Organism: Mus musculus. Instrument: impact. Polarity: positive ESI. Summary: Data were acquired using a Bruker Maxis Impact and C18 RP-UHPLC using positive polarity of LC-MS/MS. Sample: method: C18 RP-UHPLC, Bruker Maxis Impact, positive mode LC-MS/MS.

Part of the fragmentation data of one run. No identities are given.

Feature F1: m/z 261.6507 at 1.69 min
72.0821   3
84.0823   7
103.0558   19
118.0667   3
120.0823   100
121.0847   4
129.1022   3
130.0613   3
130.0851   6
132.0821   8
144.0811   3
146.0600   14
147.1113   4
159.0925   4
170.0633   3
188.0720   20
189.0718   3
201.1253   3

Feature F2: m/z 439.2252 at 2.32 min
70.0672   19
72.0827   16
110.0723   100
143.1181   36
162.1037   12
199.1079   34
215.1397   66
221.1040   25
227.1028   38
235.1193   10
239.1146   11
267.1094   26
352.1976   10
354.1721   22
356.1459   27
378.1422   15
396.1512   23
424.1467   15

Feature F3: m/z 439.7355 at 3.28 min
86.0981   6
119.0499   7
120.0821   5
129.1025   4
147.0447   100
148.0477   10
201.1238   8
203.1186   6
204.1030   70
205.1062   10
218.1181   5
221.1300   9
229.1550   11
274.1924   4
275.1760   22
292.2024   51
293.2052   8
326.2088   6

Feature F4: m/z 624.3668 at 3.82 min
455.9873   2
475.9933   2
477.9896   4
540.0060   11
558.0165   4
622.0289   100

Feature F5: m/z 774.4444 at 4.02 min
126.0228   32
159.1172   3
161.1333   3
208.0647   4
319.2421   5
337.2533   20
338.2567   5
355.2637   16
356.2664   4
450.2646   3
462.2681   49
463.2699   15
464.2663   4
480.2785   100
481.2813   29
482.2786   9
498.2889   10
499.2915   3

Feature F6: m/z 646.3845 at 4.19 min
70.0676   8
86.0978   14
155.0813   9
169.0974   5
199.1811   21
215.1400   100
216.1418   10
227.1754   30
240.1699   6
268.1682   9
286.1763   11
301.1156   9
382.2083   14
451.2322   6
497.2365   13
540.2744   7
551.2508   6
568.2715   10

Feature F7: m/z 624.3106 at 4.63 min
393.9712   2
475.9942   2
477.9897   4
540.0058   11
558.0160   4
622.0291   100

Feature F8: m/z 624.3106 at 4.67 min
393.9721   2
475.9944   2
477.9904   4
540.0065   11
558.0172   4
622.0294   100

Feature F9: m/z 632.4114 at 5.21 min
213.1635   2
245.1530   3
337.2536   3
355.2635   100
356.2668   29
357.2717   5
373.2737   15
374.2769   4
429.2317   3
447.2423   18
448.2470   5
465.2531   53
466.2560   14
467.2581   2
483.2628   9
484.2673   3

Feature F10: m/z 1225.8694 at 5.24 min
355.2641   57
356.2672   14
373.2746   100
374.2779   25
375.2804   3
391.2849   7
799.5721   6
800.5748   3
817.5822   19
818.5852   9
819.5894   3

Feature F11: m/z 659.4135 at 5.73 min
165.0907   4
199.1475   4
485.3586   5
487.3383   6
487.3734   4
657.3717   4
659.4136   100

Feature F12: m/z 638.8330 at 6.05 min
120.0808   4
165.0917   100
166.0586   3
166.0972   13
229.1538   20
251.1494   7
341.1182   3
398.2248   5
429.3726   7
545.2894   3

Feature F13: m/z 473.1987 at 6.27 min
109.1034   5
123.1184   6
155.0100   6
299.2562   29
300.2654   7
306.2831   13
337.2067   5
337.2750   54
351.1323   8
369.1398   11
387.1504   26
388.1549   9
405.1634   100
406.1638   15
407.1630   5
423.1717   51
424.1744   7
473.2047   11

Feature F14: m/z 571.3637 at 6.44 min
175.0753   10
184.0719   6
216.0779   18
217.0856   100
218.0891   15
245.0768   3
247.0968   43
248.1005   5
291.0873   28
292.0861   5
449.1999   6
467.2086   3
492.2427   4
496.3558   34
497.3615   15
498.3618   4

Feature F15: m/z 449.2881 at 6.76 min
337.2762   6
401.1633   11
419.1795   10
437.1953   4
449.2879   100

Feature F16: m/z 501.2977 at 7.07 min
120.9658   9
145.9986   5
195.0033   16
228.9796   8
326.9577   7
341.3078   33
342.3096   8
381.3087   8
415.1812   7
433.1855   12
443.2509   13
461.2647   100
462.2664   13
477.2295   12
478.2375   7

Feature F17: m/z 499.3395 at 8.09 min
156.9626   4
465.2332   6
481.3305   3
497.2623   13
497.3283   2
499.3404   100

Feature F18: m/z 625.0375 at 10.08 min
393.9715   2
455.9875   2
475.9948   3
477.9900   4
540.0062   11
558.0157   4
622.0289   100
623.0317   17

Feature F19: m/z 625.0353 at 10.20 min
393.9706   2
455.9870   2
475.9938   2
477.9898   4
540.0059   11
558.0165   4
622.0291   100
623.0320   17

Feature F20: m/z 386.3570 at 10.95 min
133.9765   6
161.0982   6
203.1424   20
205.1608   7
219.1746   100
220.1763   16
232.1807   6
245.1909   5
273.2209   12
301.2533   15
328.8194   11
371.3385   11
